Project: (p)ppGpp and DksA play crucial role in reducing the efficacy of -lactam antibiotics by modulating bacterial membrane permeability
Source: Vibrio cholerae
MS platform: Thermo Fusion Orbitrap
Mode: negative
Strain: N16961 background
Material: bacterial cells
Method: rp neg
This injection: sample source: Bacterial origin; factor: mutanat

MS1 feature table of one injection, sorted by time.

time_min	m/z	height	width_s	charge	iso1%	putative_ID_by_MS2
1.38	207.0024	1.2e5	9	-	-
1.38	678.0958	1.1e5	30	1	25	C20H30N3O19P2-
1.38	342.8777	7.2e4	9	-	-
1.38	267.0389	3.6e4	7	-	-
1.38	179.9833	3.6e4	7	-	-
1.41	122.0246	1.1e6	9	1	6
1.41	147.0298	8.3e5	11	1	6
1.41	129.0192	1.7e5	11	1	5
1.41	282.8664	7.7e4	9	-	-
1.41	284.8635	7.1e4	9	-	-
1.41	189.8580	6.8e4	65	-	-
1.41	292.8952	4.8e4	9	-	-
1.41	344.8746	4.1e4	7	-	-
1.41	312.9529	4.1e4	9	-	-
1.44	187.8610	1.0e5	67	-	-
1.50	146.9232	4.1e4	60	-	-
1.53	146.9385	6.6e4	67	-	-
1.53	132.8677	4.0e4	16	-	-
1.53	243.0624	3.9e4	16	-	-
1.56	190.9284	9.0e4	74	-	-
1.56	214.8800	4.5e4	55	-	-
1.59	191.0197	5.7e5	16	1	7	Citric acid, C6H8O7 [M-H]-
1.59	145.9307	1.7e5	73	1	3
1.59	289.9369	7.8e4	14	1	6
1.59	243.8995	7.5e4	16	-	-
1.59	192.9288	4.8e4	73	-	-
1.62	267.0723	5.6e4	12	1	12
1.62	265.8511	5.6e4	74	-	-
1.62	233.9309	3.6e4	73	-	-
1.64	235.9262	5.3e5	73	-	-
1.64	101.0242	5.8e4	34	1	7
1.64	252.9164	4.6e4	67	-	-
1.64	267.8481	4.4e4	50	-	-
1.67	178.9777	1.2e5	71	1	5
1.67	231.9318	9.2e4	76	-	-
1.67	256.9553	4.6e4	50	-	-
1.67	115.9206	3.7e4	87	-	-
1.70	206.9727	9.9e4	71	1	5
1.70	239.9031	7.6e4	64	-	-
1.70	221.8425	5.0e4	74	-	-
1.73	135.0311	1.1e6	9	1	6	C5H3N4O-
1.73	219.8454	7.0e4	74	-	-
1.73	203.0187	6.0e4	9	-	-	C6H4N4NaO3-
1.73	229.8743	3.7e4	73	-	-
1.76	146.9658	5.4e5	60	-	-
1.76	128.0352	3.3e5	12	1	6
1.79	207.9312	2.7e5	73	-	-
1.82	243.0988	3.9e4	16	-	-
1.88	115.0035	6.4e5	11	1	4
1.88	71.0137	4.9e4	11	-	-
1.88	199.9813	3.6e4	11	-	-
1.91	182.9911	8.0e4	11	1	6
1.97	129.9756	8.7e4	53	-	-
1.97	158.9784	4.2e4	69	-	-
1.97	101.0242	4.0e4	21	-	-
1.97	132.8677	3.5e4	12	-	-
2.00	174.9560	1.4e5	69	-	-
2.00	285.9087	6.3e4	60	-	-
2.00	146.9232	3.5e4	14	-	-
2.03	330.0611	1.0e5	14	1	13	Deoxyadenosine monophosphate, C10H14N5O6P [M-H]-
2.06	246.0174	3.8e5	9	1	10
2.06	188.0564	6.9e4	11	1	9
2.06	93.0077	4.6e4	46	-	-
2.18	117.0192	1.5e7	9	1	4
2.18	73.0293	1.3e6	9	1	3
2.18	257.0280	1.1e6	9	1	8
2.18	287.9576	3.4e5	9	1	8
2.18	99.0086	3.2e5	9	1	5
2.18	277.8610	3.1e5	12	1	4
2.18	241.8842	2.2e5	12	-	-
2.18	261.9419	2.1e5	12	-	-
2.18	243.8813	1.3e5	12	-	-
2.18	279.0100	1.3e5	9	1	10
2.18	281.8551	9.1e4	12	-	-
2.18	259.0042	7.7e4	9	-	-
2.18	216.9443	6.8e4	12	1	7
2.18	427.9662	6.6e4	9	-	-
2.18	449.9482	6.1e4	9	-	-
2.18	397.0366	5.5e4	9	-	-
2.18	288.9656	5.1e4	9	-	-
2.18	311.9244	4.2e4	12	-	-
2.18	257.9475	4.1e4	11	1	17
2.18	355.9450	4.0e4	9	-	-
2.18	273.0020	3.9e4	9	-	-
2.21	201.9969	2.7e5	12	1	4
2.21	185.0067	2.4e5	12	1	6
2.21	174.9779	6.3e4	12	-	-
2.21	233.9470	4.2e4	12	-	-
2.21	300.9920	4.1e4	9	-	-
2.21	200.9718	3.7e4	12	-	-
2.23	206.9887	8.5e4	12	-	-
2.26	214.8800	5.0e4	83	-	-
2.32	122.0246	7.5e4	280	-	-
2.32	96.9694	4.9e4	67	-	-
2.32	93.0077	4.2e4	12	-	-
2.35	190.9284	8.7e4	186	-	-
2.35	205.8397	8.2e4	44	-	-
2.35	215.8685	7.3e4	99	-	-
2.35	265.8511	5.2e4	170	-	-
2.38	207.8367	7.9e4	46	-	-
2.38	146.9385	5.6e4	69	-	-
2.38	252.9164	4.1e4	124	-	-
2.38	119.9468	3.9e4	12	-	-
2.41	267.8481	3.8e4	161	-	-
2.41	192.9288	3.6e4	18	-	-
2.47	178.9777	1.3e5	214	-	-
2.47	243.0624	8.8e4	12	1	9
2.47	289.0679	7.3e4	12	1	10
2.47	306.0581	3.9e4	12	1	12
2.53	207.9312	2.4e5	124	-	-
2.53	101.0242	3.5e4	12	-	-
2.59	239.9031	6.8e4	150	-	-
2.59	285.9087	5.4e4	177	-	-
2.62	225.8974	6.3e4	124	-	-
2.62	243.8995	5.2e4	85	-	-
2.62	217.8656	4.8e4	120	-	-
2.68	75.0086	2.3e5	188	-	-
2.71	256.9553	5.2e4	244	-	-
2.74	206.9727	9.5e4	228	1	5
2.74	93.0077	4.6e4	21	-	-
2.80	101.0242	3.6e4	21	-	-
2.88	162.8390	4.7e4	30	-	-
2.94	257.0781	3.7e5	14	1	12	C10H13N2O6-
2.94	133.0505	1.5e5	9	1	5
2.94	189.8580	5.8e4	73	-	-
3.03	197.8079	5.8e4	57	-	-
3.06	611.1450	5.6e5	25	1	22
3.06	246.0620	1.2e5	12	1	12	C9H12NO7-
3.06	633.1271	9.8e4	25	1	23
3.09	228.0515	4.6e4	12	1	13
3.18	93.0077	4.7e4	14	-	-
3.27	102.9566	5.2e4	78	-	-
3.27	119.9468	4.2e4	62	-	-
3.30	207.8367	6.7e4	41	1	5
3.41	146.9385	5.2e4	218	-	-
3.41	257.0781	4.5e4	11	1	12
3.41	82.9717	3.5e4	28	-	-
3.47	219.8454	5.7e4	142	-	-
3.47	96.9694	3.9e4	14	-	-
3.50	158.9784	5.3e4	96	-	-
3.50	111.0198	3.6e4	12	-	-
3.53	93.0077	4.9e4	23	-	-
3.56	282.0846	6.4e4	7	-	-	C10H12N5O5-
3.59	102.9566	5.4e4	9	-	-
3.65	101.0242	3.6e4	28	-	-
3.71	221.8425	4.2e4	161	-	-
3.74	96.9599	6.0e4	25	-	-
3.74	189.8580	5.7e4	25	-	-
3.74	162.8390	5.4e4	51	-	-
3.77	145.0505	2.2e5	7	-	-
3.77	115.0399	1.6e5	9	-	-
3.77	102.9566	5.1e4	7	-	-
3.80	524.6266	1.7e5	16	2	41
3.86	312.0952	5.0e5	5	-	-
3.86	329.0853	1.3e5	5	-	-
3.86	302.0663	9.2e4	5	-	-
3.86	134.0471	6.2e4	11	-	-
3.89	147.0661	5.4e5	7	-	-
3.89	245.1144	3.2e5	7	1	12	Val-Glu, C10H18N2O5 [M-H]-
3.89	101.0242	3.7e4	23	-	-
3.92	267.0737	1.4e6	7	1	11
3.92	335.0611	1.3e5	5	-	-
3.94	282.0846	1.9e6	7	1	11
3.94	350.0720	2.3e5	5	-	-
3.94	438.5842	2.0e5	14	2	31
3.94	328.0901	1.3e5	5	-	-	C11H14N5O7-
3.94	345.0802	1.1e5	5	-	-
3.94	93.0077	5.2e4	18	-	-
3.94	418.0595	5.1e4	5	-	-
4.00	603.6614	9.2e4	16	2	46
4.03	131.0348	1.4e5	7	-	-
4.03	115.9205	4.2e4	25	-	-
4.06	373.1003	1.6e5	7	-	-
4.21	560.1452	6.4e4	11	2	38
4.21	158.9784	6.0e4	34	-	-
4.24	588.6561	2.3e5	7	2	45
4.24	988.2931	8.1e4	5	1	31
4.24	162.8390	6.1e4	16	-	-
4.24	96.9599	4.8e4	129	-	-
4.27	244.0828	1.6e5	7	-	-	C10H14NO6-
4.27	187.8610	8.4e4	205	1	4
4.27	167.0349	7.0e4	5	-	-
4.30	93.0077	4.9e4	37	-	-
4.30	111.0198	3.5e4	16	-	-
4.33	595.6640	3.8e6	9	2	49
4.33	606.6548	3.4e5	9	2	43
4.33	622.1195	3.2e5	9	2	52
4.33	261.0552	1.4e5	7	-	-	C9H13N2O5S-
4.33	628.6371	3.7e4	7	-	-
4.36	160.8419	6.2e4	115	-	-
4.36	189.8580	5.6e4	42	-	-
4.39	260.0777	3.8e5	5	-	-
4.39	274.0934	2.5e5	5	1	14	C11H16NO7-
4.39	242.0671	1.3e5	5	-	-
4.39	162.8390	5.9e4	12	-	-
4.39	282.0597	5.8e4	5	-	-	C10H13NNaO7-
4.39	316.1516	4.3e4	5	-	-
4.45	584.1741	4.6e4	12	2	42
4.48	96.9694	3.6e4	154	-	-
4.53	477.1728	2.3e5	7	1	21
